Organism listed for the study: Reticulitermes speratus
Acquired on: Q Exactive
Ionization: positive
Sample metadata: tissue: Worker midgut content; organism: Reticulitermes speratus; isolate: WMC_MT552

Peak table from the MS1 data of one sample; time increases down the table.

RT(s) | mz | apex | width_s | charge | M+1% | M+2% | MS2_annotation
156 | 545.8693 | 5.9e5 | 7 | - | - | - |
156 | 554.8696 | 5.8e5 | 7 | - | - | - |
156 | 494.8120 | 4.7e5 | 14 | - | - | - |
159 | 304.2482 | 2.4e7 | 70 | 1 | 17 | 2 |
159 | 287.2216 | 6.5e6 | 68 | 1 | 18 | 2 | 2,2,4-Trimethyl-1,3-pentadienol diisobutyrate, C16H30O4 [M+H]+
159 | 320.2430 | 3.7e5 | 126 | 1 | 19 | - | C16H34NO5+
159 | 234.1336 | 1.5e5 | 205 | 1 | 16 | - | C10H20NO5+
159 | 538.1630 | 1.4e5 | 51 | 1 | 28 | - |
161 | 309.2034 | 1.8e5 | 49 | - | - | - |
164 | 253.1798 | 1.5e5 | 51 | 1 | 18 | - | C15H25O3+
166 | 511.3278 | 2.0e5 | 27 | 1 | 19 | - |
168 | 376.2592 | 1.3e6 | 11 | 1 | 20 | - |
168 | 436.3170 | 2.0e5 | 9 | 1 | 27 | - |
169 | 393.2860 | 4.0e6 | 11 | 1 | 23 | 4 |
169 | 304.2136 | 3.1e5 | 269 | - | - | - |
169 | 308.0906 | 1.9e5 | 87 | 1 | 13 | - |
191 | 445.2124 | 7.9e5 | 11 | 1 | 26 | - |
193 | 328.9148 | 2.0e5 | 8 | - | - | - |
214 | 224.1282 | 1.5e5 | 550 | - | - | - |
222 | 225.0910 | 3.2e5 | 10 | 1 | 18 | - |
261 | 328.9150 | 1.8e5 | 11 | 1 | 22 | 55 |
285 | 507.2282 | 2.4e6 | 12 | 1 | 37 | 8 | Asperphenamate, C32H30N2O4 [M+H]+
285 | 529.2100 | 2.6e5 | 10 | 1 | 41 | - | C32H30N2O4 [M+Na]+
285 | 552.2862 | 1.4e5 | 8 | 1 | 40 | - |
318 | 304.2991 | 1.2e6 | 10 | 1 | 24 | 2 |
340 | 278.2478 | 1.6e5 | 13 | 1 | 25 | - |
362 | 278.2478 | 1.5e5 | 9 | 1 | 22 | - |
393 | 284.2220 | 1.6e5 | 10 | - | - | - |
421 | 419.3157 | 1.8e5 | 7 | - | - | - |
436 | 279.1591 | 2.8e6 | 10 | 1 | 18 | 2 | C16H23O4+
436 | 301.1410 | 2.7e5 | 10 | 1 | 21 | - |
436 | 317.1148 | 1.5e5 | 10 | 1 | 16 | - |
438 | 259.1903 | 1.9e5 | 1154 | 1 | 21 | - |
438 | 324.2168 | 1.4e5 | 9 | 1 | 20 | - |
453 | 279.1591 | 2.1e6 | 11 | 1 | 16 | - | C16H23O4+
453 | 301.1411 | 2.7e5 | 11 | 1 | 21 | - |
453 | 317.1148 | 1.6e5 | 11 | 1 | 17 | - |
463 | 280.2634 | 3.4e5 | 13 | 1 | 19 | - |
463 | 296.2584 | 2.0e5 | 22 | 1 | 19 | - | C18H34NO2+
503 | 796.5425 | 2.1e5 | 10 | 1 | 46 | 15 |
